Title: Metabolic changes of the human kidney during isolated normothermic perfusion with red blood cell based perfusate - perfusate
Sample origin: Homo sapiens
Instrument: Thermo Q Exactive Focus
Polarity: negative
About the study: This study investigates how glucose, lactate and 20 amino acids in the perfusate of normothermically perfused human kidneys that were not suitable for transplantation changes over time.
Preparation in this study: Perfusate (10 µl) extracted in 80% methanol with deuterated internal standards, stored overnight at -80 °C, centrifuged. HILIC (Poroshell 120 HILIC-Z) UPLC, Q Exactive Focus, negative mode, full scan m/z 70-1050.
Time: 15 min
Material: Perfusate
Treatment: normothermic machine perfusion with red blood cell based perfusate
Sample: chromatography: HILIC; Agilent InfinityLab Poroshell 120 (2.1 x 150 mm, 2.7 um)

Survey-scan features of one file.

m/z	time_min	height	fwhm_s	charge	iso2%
241.101	1.32	7.4e6	4	1	4
207.102	1.32	7.1e6	3	1	1
163.113	1.32	7.5e5	3	1	-
205.087	1.33	2.3e6	4	1	-
161.097	1.33	3.3e5	4	1	-
179.071	1.34	3.0e5	5	1	-
276.000	1.36	1.3e6	3	1	9
224.062	1.38	1.7e6	7	2	-
225.124	1.38	9.6e5	5	1	-
151.040	1.39	2.3e6	10	1	-
273.080	1.40	2.3e6	14	1	-
230.997	1.40	1.2e6	14	-	-
193.087	1.40	5.0e5	3	1	-
225.062	1.42	1.9e6	6	-	-
329.248	1.42	5.6e5	6	1	-
171.139	1.43	4.5e6	8	-	-
327.232	1.43	3.1e6	5	1	2
303.232	1.43	9.3e6	5	1	-
343.265	1.46	3.1e5	4	1	-
257.096	1.46	1.0e6	5	-	-
377.236	1.46	6.9e5	4	1	-
289.075	1.46	6.7e5	9	1	-
241.039	1.46	6.5e5	6	-	-
286.202	1.46	4.2e5	5	1	-
187.007	1.47	5.9e5	12	-	-
226.181	1.47	3.3e5	5	-	-
239.059	1.47	1.0e7	7	1	10
165.041	1.47	7.1e6	8	1	6
207.102	1.47	4.6e6	5	1	-
313.078	1.47	4.5e6	7	-	-
223.028	1.47	3.3e6	6	1	10
205.087	1.47	1.8e6	5	1	-
240.058	1.47	1.3e6	13	1	6
276.000	1.47	1.2e6	4	1	8
297.047	1.47	1.2e6	6	-	-
166.040	1.47	6.4e5	8	-	-
315.074	1.47	6.3e5	6	1	-
109.041	1.47	5.9e5	72	-	-
138.013	1.47	5.9e5	72	-	-
117.004	1.47	5.0e5	71	1	-
163.113	1.47	4.8e5	5	-	-
371.065	1.47	4.8e5	6	1	21
375.220	1.47	3.4e5	3	1	-
281.248	1.48	6.8e7	4	1	-
283.264	1.48	4.6e7	4	1	2
279.233	1.48	3.6e7	4	1	-
230.013	1.48	2.0e6	6	1	-
269.248	1.48	1.7e6	3	1	-
305.248	1.48	1.5e6	5	1	-
301.217	1.48	1.1e6	4	-	-
373.045	1.48	8.1e5	5	1	15
307.264	1.48	7.4e5	5	1	-
267.233	1.48	7.3e5	3	1	-
309.279	1.48	6.3e5	6	1	-
318.228	1.48	5.4e5	3	1	-
341.269	1.48	4.9e5	4	1	-
379.252	1.48	4.6e5	3	1	-
246.007	1.48	4.5e5	5	-	-
447.064	1.48	4.2e5	5	1	25
214.071	1.48	3.2e5	73	-	-
123.056	1.48	3.2e5	72	-	-
277.217	1.48	4.6e6	3	1	-
260.023	1.48	1.7e6	3	1	6
351.220	1.48	9.6e5	3	1	-
149.072	1.48	9.2e5	17	-	-
163.087	1.48	7.8e5	72	-	-
343.284	1.48	5.1e5	3	1	-
537.489	1.48	4.7e5	2	1	-
255.233	1.49	1.3e8	3	1	1
253.217	1.49	1.4e7	3	1	-
315.253	1.49	1.9e6	3	1	25
299.026	1.49	1.6e6	4	-	-
121.029	1.49	9.2e5	19	1	-
225.007	1.49	8.8e5	5	-	-
511.473	1.49	5.6e5	2	1	-
243.899	1.49	5.3e5	2	-	-
149.009	1.49	4.9e5	7	-	-
224.027	1.49	4.5e5	6	-	-
349.074	1.49	3.7e5	4	-	-
144.045	1.49	3.5e5	7	-	-
277.144	1.49	4.6e6	2	1	-
241.217	1.49	1.7e6	2	1	-
510.611	1.49	7.8e5	2	1	-
350.358	1.49	6.2e5	2	1	-
301.238	1.49	4.9e5	3	1	-
327.253	1.49	4.1e5	5	1	-
251.352	1.49	3.6e5	2	-	-
337.236	1.49	3.1e5	3	-	-
254.371	1.50	1.1e8	2	1	1
253.365	1.50	2.4e7	2	-	-
227.201	1.50	1.0e7	2	1	-
314.392	1.50	3.7e6	2	1	10
252.359	1.50	3.2e6	2	-	-
223.097	1.50	1.7e6	2	1	-
225.186	1.50	1.2e6	2	1	-
313.385	1.50	8.1e5	2	-	-
509.749	1.50	6.5e5	1	1	-
300.376	1.50	5.2e5	2	1	-
172.142	1.50	4.7e5	8	-	-
336.374	1.50	3.8e5	2	-	-
185.154	1.50	3.6e5	3	-	-
213.186	1.50	3.2e5	2	-	-
293.175	1.50	4.5e6	2	1	-
199.170	1.50	3.8e6	2	1	-
297.243	1.50	1.6e6	2	1	-
169.123	1.50	6.9e5	2	1	-
271.228	1.50	6.1e5	2	1	-
311.222	1.50	5.2e5	2	1	-
299.259	1.50	4.8e5	2	1	-
595.493	1.50	4.2e5	2	1	-
356.170	1.50	3.5e5	2	1	-
593.478	1.50	3.4e5	2	1	-
269.212	1.50	3.4e5	2	-	-
171.102	1.50	3.4e5	4	-	-
467.374	1.50	3.3e5	2	-	-
157.123	1.51	4.8e6	3	1	-
187.134	1.51	3.1e6	4	1	-
286.078	1.51	1.9e6	15	1	-
516.156	1.51	4.2e5	5	1	-
151.051	1.51	3.9e5	11	-	-
346.099	1.53	4.6e6	18	-	-
166.054	1.53	1.1e6	17	-	-
165.019	1.54	1.1e6	6	-	-
172.040	1.54	6.9e5	17	-	-
347.102	1.56	4.9e5	18	-	-
108.996	1.56	3.1e5	17	-	-
84.009	1.58	4.8e5	17	-	-
141.017	1.59	7.0e6	21	-	-
155.874	1.59	3.3e5	13	-	-
353.160	1.62	1.2e6	13	1	4
141.092	1.63	1.8e6	9	1	-
113.097	1.63	4.2e5	8	-	-
120.038	1.66	5.5e5	40	-	-
171.023	1.69	2.4e6	18	1	5
157.087	1.70	1.2e6	9	-	-
159.102	1.70	4.2e7	9	1	-
242.176	1.70	3.7e5	9	1	-
146.966	1.71	2.3e6	27	-	-
369.155	1.72	3.9e5	6	-	-
243.899	1.76	8.0e5	11	-	-
134.865	1.76	4.3e5	11	-	-
132.868	1.77	7.2e5	25	-	-
189.861	1.78	5.6e5	8	-	-
216.880	1.78	5.4e5	6	-	-
191.858	1.78	4.2e5	7	-	-
134.895	1.90	1.5e7	9	-	-
136.892	1.90	4.2e6	8	-	-
135.895	1.90	1.5e6	9	-	-
137.892	1.90	3.7e5	8	-	-
132.900	1.91	8.1e5	8	-	-
115.007	1.92	1.4e6	386	-	-
182.093	1.93	6.8e5	14	-	-
130.944	1.95	2.0e6	7	-	-
132.923	1.95	4.2e5	7	-	-
115.921	1.95	3.0e6	7	1	3
230.013	1.95	4.8e5	4	1	-
165.019	1.96	1.3e6	28	-	-
260.023	1.96	9.7e5	5	1	4
155.001	1.96	4.4e6	7	1	3
239.095	1.96	7.7e5	6	1	-
114.934	1.99	6.5e5	7	-	-
121.031	1.99	4.4e5	7	-	-
116.928	1.99	1.4e7	7	-	-
87.009	1.99	2.4e6	7	-	-
94.980	1.99	9.1e5	7	-	-
90.019	1.99	3.4e5	7	-	-
303.232	2.00	1.2e6	3	1	-
111.020	2.00	8.4e5	7	-	-
281.248	2.00	1.4e7	3	1	-
379.251	2.00	8.9e5	2	1	-
317.225	2.00	6.5e5	2	1	33
377.236	2.00	5.9e5	2	1	-
311.168	2.00	4.5e5	6	1	-
327.232	2.00	4.3e5	2	1	-
345.281	2.00	3.3e5	2	1	-
132.954	2.00	3.3e5	7	-	-
224.062	2.00	3.1e5	3	2	-
283.264	2.01	2.2e7	3	1	2
279.233	2.01	6.4e6	2	1	-
117.928	2.01	1.7e6	7	1	-
269.248	2.01	8.9e5	2	1	-
319.240	2.01	8.6e5	2	1	33
325.184	2.01	4.8e5	6	1	-
118.927	2.01	4.0e5	7	-	-
315.209	2.01	3.3e5	2	1	33
255.233	2.01	4.8e7	2	1	1
253.217	2.01	3.4e6	2	1	-
351.220	2.01	1.8e6	2	1	-
130.957	2.01	1.0e6	7	-	-
291.209	2.01	9.8e5	2	1	29
277.217	2.01	7.3e5	2	1	-
315.253	2.01	5.4e5	2	1	104
78.919	2.01	4.9e5	7	-	-
254.371	2.02	2.4e7	2	1	1
253.365	2.02	5.3e6	2	-	-
322.055	2.02	3.8e6	7	1	37
241.217	2.02	1.5e6	2	1	-
151.051	2.02	1.1e6	3	1	-
140.986	2.02	1.1e6	7	-	-
350.358	2.02	7.5e5	2	1	-
314.392	2.02	7.1e5	2	1	43
252.358	2.02	6.5e5	2	-	-
229.057	2.02	5.9e5	3	1	-
80.917	2.02	5.5e5	7	-	-
201.062	2.02	4.5e5	4	-	-
273.091	2.02	4.5e5	3	1	-
330.918	2.02	3.4e5	10	1	49
115.040	2.02	3.4e5	19	-	-
227.201	2.03	4.0e6	2	1	-
92.928	2.03	1.5e6	123	-	-
225.186	2.03	3.5e5	2	1	-
380.013	2.03	3.5e5	6	1	62
199.170	2.03	1.3e6	3	1	-
94.925	2.03	9.9e5	123	-	-
277.144	2.03	6.6e5	2	1	-
119.947	2.03	5.8e5	14	-	-
171.023	2.04	2.1e6	3	1	4
171.139	2.05	1.8e6	3	1	-
157.123	2.05	7.5e6	3	1	-
223.097	2.05	7.2e5	5	-	-
268.166	2.05	5.3e5	3	1	-
304.143	2.05	3.1e5	3	1	26
129.056	2.06	3.9e6	4	1	1
293.175	2.06	1.0e6	3	1	-
169.123	2.06	4.9e5	4	1	-
329.152	2.06	3.1e5	3	1	41
143.107	2.07	3.8e8	4	1	-
203.129	2.07	2.4e6	4	1	12
287.222	2.07	1.3e6	2	1	-
225.110	2.07	1.2e6	3	1	-
120.038	2.09	3.0e5	1	-	-
129.092	2.14	6.8e5	10	-	-
194.906	2.14	2.5e6	41	-	-
195.905	2.14	3.5e5	44	-	-
141.092	2.20	4.6e6	12	1	-
187.134	2.31	8.7e5	22	-	-
115.076	2.33	1.8e6	22	1	-
299.045	2.38	8.1e5	26	1	4
389.137	2.67	7.1e5	20	-	-
353.160	2.68	2.6e6	20	1	3
160.106	2.72	2.4e6	49	-	-
195.079	2.72	9.0e5	34	1	32
134.865	2.73	4.5e5	66	-	-
171.008	2.73	1.8e6	14	-	-
239.055	2.83	4.4e5	19	-	-
279.039	2.97	2.0e6	23	-	-
281.036	3.03	6.4e5	24	-	-
121.029	3.04	4.9e5	32	-	-
151.026	3.14	7.9e6	28	1	-
173.005	3.18	3.1e6	30	-	-
136.034	3.18	1.6e6	29	-	-
92.025	3.19	4.7e5	27	1	-
136.028	3.21	3.9e5	28	-	-
172.011	3.21	5.0e5	28	-	-
135.031	3.23	3.4e7	29	-	-
171.008	3.23	9.2e6	29	-	-
89.970	3.34	7.6e5	42	-	-
144.970	3.34	9.6e5	38	-	-
193.979	3.36	1.3e6	36	-	-
87.972	3.36	1.0e6	42	-	-
125.946	3.36	5.4e5	40	-	-
330.918	3.36	4.0e5	41	-	-
123.949	3.37	5.4e5	38	-	-
185.022	3.37	4.2e5	35	-	-
252.941	3.38	4.7e5	46	-	-
198.954	3.38	4.3e5	41	-	-
70.946	3.41	1.5e6	51	-	-
142.973	3.43	2.8e6	40	-	-
140.976	3.43	2.7e6	41	-	-
195.976	3.43	1.7e6	37	-	-
197.973	3.43	8.4e5	35	-	-
72.943	3.45	1.3e6	51	-	-
208.934	3.46	4.9e5	55	-	-
166.835	3.50	3.3e5	94	-	-
158.939	3.52	9.9e5	59	-	-
162.842	3.52	7.4e5	96	-	-
164.839	3.52	7.3e5	96	-	-
220.971	3.54	6.1e5	66	-	-
238.913	3.58	3.4e5	53	-	-
271.076	3.60	4.4e6	23	1	4
369.155	3.60	1.2e6	94	1	-
96.970	3.63	1.4e6	123	1	37
148.028	3.64	6.8e6	31	1	35
174.964	3.64	7.0e5	15	-	-
159.939	3.64	5.1e5	110	-	-
405.132	3.65	4.6e5	27	-	-
160.935	3.66	1.8e6	31	-	-
165.019	3.70	1.5e6	24	-	-
131.035	3.70	3.4e5	13	-	-
131.071	3.77	3.9e6	21	1	-
261.087	3.78	3.3e5	26	-	-
146.046	3.79	4.1e5	70	-	-
135.971	3.87	3.9e5	106	-	-
134.895	3.93	1.7e7	122	-	-
136.891	3.93	5.1e6	115	-	-
135.894	3.93	1.8e6	118	-	-
137.892	3.93	4.3e5	48	-	-
132.900	3.96	9.8e5	52	-	-
112.051	3.97	1.7e7	31	1	-
175.047	3.99	4.6e5	30	-	-
119.947	4.01	4.7e5	66	-	-
146.966	4.08	2.3e6	86	-	-
178.051	4.28	3.5e6	56	1	1
101.024	4.90	5.3e5	43	-	-
267.073	4.92	1.2e6	46	-	-
121.031	4.99	3.3e5	96	-	-
146.983	5.35	4.4e5	67	-	-
187.042	5.49	2.1e7	41	1	1
190.052	5.49	9.0e6	40	-	-
186.045	5.49	5.0e6	40	-	-
186.103	5.49	2.2e6	367	-	-
193.062	5.49	1.0e6	37	-	-
158.072	5.49	9.1e5	447	-	-
91.031	5.49	8.1e5	47	-	-
376.110	5.49	3.5e5	45	-	-
201.038	5.51	1.3e6	40	1	-
182.066	5.52	1.0e6	35	-	-
204.048	5.52	5.3e5	41	-	-
189.048	5.52	3.3e5	37	-	-
189.055	5.54	2.1e6	39	-	-
89.024	5.54	8.3e7	48	1	1
92.034	5.54	2.0e7	47	-	-
171.027	5.54	8.4e5	61	-	-
191.055	5.54	3.1e5	39	-	-
179.056	5.58	2.4e6	39	-	-
185.012	5.60	3.1e5	51	-	-
147.092	5.62	1.1e6	428	-	-
214.135	5.67	3.6e5	423	-	-
245.093	5.77	1.2e6	29	1	-
103.040	6.76	2.5e6	39	-	-
243.899	6.92	4.1e5	90	-	-
73.029	7.34	8.4e5	466	-	-
283.093	7.38	3.9e5	43	-	-
186.103	7.65	1.5e6	2	-	-
231.081	7.68	3.9e5	36	-	-
285.001	7.72	8.4e5	66	-	-
186.103	7.74	1.7e6	191	-	-
221.053	7.79	7.4e6	52	-	-
223.050	7.79	2.4e6	51	-	-
217.030	7.79	3.8e5	50	-	-
167.065	7.81	8.9e5	57	-	-
105.038	7.81	4.7e5	58	-	-
215.033	7.81	1.3e6	51	-	-
379.145	7.81	6.6e5	43	-	-
371.159	7.81	4.1e5	41	-	-
149.055	7.84	5.2e5	55	-	-
222.076	7.84	6.4e5	52	-	-
245.097	7.88	4.3e6	55	1	-
248.071	7.88	3.9e6	56	-	-
249.095	7.88	3.2e5	59	-	-
123.048	7.89	4.8e5	53	-	-
184.073	7.89	3.3e5	53	-	-
179.056	7.89	1.3e6	57	-	-
242.051	7.92	6.3e5	52	-	-
246.121	7.92	4.3e5	56	-	-
220.049	7.97	3.6e5	54	-	-
160.935	7.97	3.5e5	140	-	-
84.009	7.97	3.1e5	240	-	-
185.076	8.01	7.2e6	57	-	-
239.077	8.01	7.8e5	54	-	-
118.041	8.01	6.2e5	58	-	-
158.939	8.07	4.1e5	80	-	-
237.077	8.11	1.7e6	20	1	-
217.048	8.21	1.9e6	28	-	-
219.045	8.23	6.0e5	29	-	-
223.028	8.23	3.1e5	12	-	-
244.067	8.24	1.2e6	29	-	-
241.093	8.26	5.7e5	30	-	-
146.046	8.28	1.2e6	10	-	-
181.071	8.29	6.0e6	31	-	-
314.118	8.31	1.4e6	7	1	2
375.140	8.31	6.9e5	20	-	-
227.960	8.31	3.6e5	7	-	-
310.114	8.31	6.1e5	7	1	-
182.075	8.31	3.9e5	29	1	-
128.035	8.32	1.1e7	9	1	1
371.138	8.39	3.9e5	13	-	-
164.071	8.40	1.6e6	33	1	-
171.066	8.40	6.5e5	9	1	-
185.057	8.42	3.7e6	21	1	-
103.003	8.50	4.3e5	16	-	-
132.868	8.54	1.3e6	162	-	-
130.087	8.61	4.8e6	26	1	-
194.906	8.66	1.2e6	67	-	-
247.050	8.67	4.9e5	21	1	-
134.865	8.69	1.2e6	133	-	-
123.021	8.85	4.5e5	31	1	-
203.082	8.89	8.0e5	14	-	-
128.035	8.97	2.7e6	13	-	-
148.044	9.08	4.8e5	20	-	-
185.056	9.30	8.1e5	13	1	-
833.883	9.35	3.7e5	33	-	-
180.066	9.48	1.2e6	17	-	-
116.072	9.50	1.0e6	20	-	-
124.007	9.54	1.8e6	14	1	1
114.056	9.66	4.8e5	14	-	-
127.001	9.72	6.8e5	58	-	-
105.019	9.80	3.6e5	20	-	-
172.958	9.81	3.9e5	103	-	-
146.046	9.82	2.4e6	77	1	-
